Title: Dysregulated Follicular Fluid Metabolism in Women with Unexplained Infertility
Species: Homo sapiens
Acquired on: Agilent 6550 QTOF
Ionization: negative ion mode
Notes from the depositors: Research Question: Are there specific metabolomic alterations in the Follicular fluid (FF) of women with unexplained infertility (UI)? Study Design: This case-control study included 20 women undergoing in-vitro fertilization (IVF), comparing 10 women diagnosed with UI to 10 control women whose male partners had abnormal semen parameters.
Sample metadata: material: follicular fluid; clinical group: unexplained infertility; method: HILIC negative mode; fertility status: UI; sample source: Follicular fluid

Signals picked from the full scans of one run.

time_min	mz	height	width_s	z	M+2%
12.77	274.0776	1.1e3	7	-	-
12.78	136.8877	3.6e3	10	-	-
12.78	247.0002	2.6e3	47	-	-
12.78	369.0004	1.9e3	86	-	-
12.78	223.8387	1.9e3	190	-	-
12.78	162.0196	1.6e3	38	-	-
12.78	166.9932	1.2e3	48	-	-
12.78	259.0025	1.2e3	15	-	-
12.80	286.9914	1.4e3	13	-	-
12.86	367.1575	1.1e4	35	1	-
12.86	190.9941	2.2e3	96	-	-
12.86	233.0031	1.5e3	17	-	-
12.87	248.9731	1.2e4	126	-	-
12.87	109.0286	2.6e3	71	-	-
12.87	284.9976	2.1e3	91	-	-
12.87	313.0021	1.1e3	12	-	-
12.89	163.0021	2.1e3	31	-	-
12.89	260.9951	1.7e3	41	-	-
12.89	115.9200	1.6e3	74	-	-
12.89	272.9938	1.4e3	31	-	-
12.91	242.9865	1.8e3	24	-	-
12.91	235.0961	1.3e3	37	-	-
12.91	310.9997	1.2e3	22	-	-
12.95	373.0805	4.4e3	42	-	-
12.95	238.9956	1.3e3	28	-	-
12.95	110.9572	1.2e3	29	-	-
12.95	386.9990	1.1e3	30	-	-
12.98	120.9903	1.8e3	34	-	-
12.98	348.9999	1.3e3	12	-	-
12.98	294.9923	1.3e3	18	-	-
12.98	231.0077	1.2e3	15	-	-
13.00	214.7823	2.0e3	33	-	-
13.00	200.9979	1.4e3	67	-	-
13.04	152.9957	2.9e3	73	-	-
13.04	401.0042	1.5e3	30	-	-
13.04	184.8759	1.2e3	182	-	-
13.04	176.9996	1.1e3	11	-	-
13.05	182.9889	2.1e3	37	-	-
13.05	236.9980	1.4e3	10	-	-
13.05	202.9942	1.4e3	109	-	-
13.05	367.0009	1.4e3	33	-	-
13.05	318.9957	1.4e3	20	-	-
13.05	218.7782	1.2e3	31	-	-
13.07	158.9874	2.6e3	25	-	-
13.07	232.9889	1.9e3	19	-	-
13.07	230.9884	1.4e3	10	-	-
13.07	262.9984	1.2e3	9	-	-
13.09	222.9912	1.8e3	26	-	-
13.09	218.9915	1.5e3	27	-	-
13.09	151.0008	1.3e3	36	-	-
13.09	266.9880	1.3e3	7	-	-
13.09	142.9930	1.3e3	28	-	-
13.10	175.0414	4.8e3	168	-	-
13.10	216.7797	1.8e3	38	-	-
13.10	164.9966	1.8e3	33	-	-
13.12	132.9915	2.1e3	72	-	-
13.12	298.9945	1.4e3	24	-	-
13.16	170.9872	7.0e3	20	1	-
13.16	178.9938	1.9e3	116	-	-
13.16	183.0067	1.2e3	14	-	-
13.17	417.0713	9.7e3	81	1	-
13.17	385.1671	2.9e3	15	-	-
13.17	155.8649	2.3e3	172	-	-
13.17	270.9834	1.4e3	13	-	-
13.17	465.3586	1.3e3	82	-	-
13.17	326.0302	1.3e3	31	-	-
13.17	252.9974	1.1e3	15	-	-
13.17	253.0811	1.1e3	10	-	-
13.19	134.8934	1.1e4	138	1	36
13.19	321.1706	3.6e3	12	1	-
13.19	204.9875	2.8e3	16	-	-
13.19	345.0880	2.8e3	78	1	-
13.19	369.1689	2.6e3	31	-	-
13.19	374.0856	1.7e3	40	-	-
13.19	177.0192	1.4e3	78	-	-
13.19	199.0015	1.4e3	11	-	-
13.19	345.0018	1.3e3	18	-	-
13.19	113.0243	1.3e3	30	-	-
13.19	330.9948	1.3e3	15	-	-
13.19	104.9955	1.2e3	73	-	-
13.24	343.9941	1.4e4	10	-	-
13.24	325.1839	9.2e3	81	1	11
13.24	311.1689	9.0e3	89	1	-
13.24	311.2221	8.9e3	48	1	-
13.24	447.2745	8.8e3	10	1	-
13.24	111.0078	8.4e3	15	1	-
13.24	212.0017	7.8e3	11	-	-
13.24	249.0375	7.5e3	10	-	-
13.24	297.1525	6.0e3	20	-	-
13.24	146.9873	4.9e3	14	-	-
13.24	403.2848	4.8e3	11	-	-
13.24	290.9929	4.3e3	18	-	-
13.24	138.8747	3.9e3	11	-	-
13.24	126.0185	3.5e3	12	-	-
13.24	356.9932	3.3e3	12	-	-
13.24	463.3405	3.0e3	14	-	-
13.24	448.3064	2.5e3	14	-	-
13.24	391.2839	2.5e3	20	-	-
13.24	144.0309	2.4e3	12	-	-
13.24	248.0414	2.2e3	14	-	-
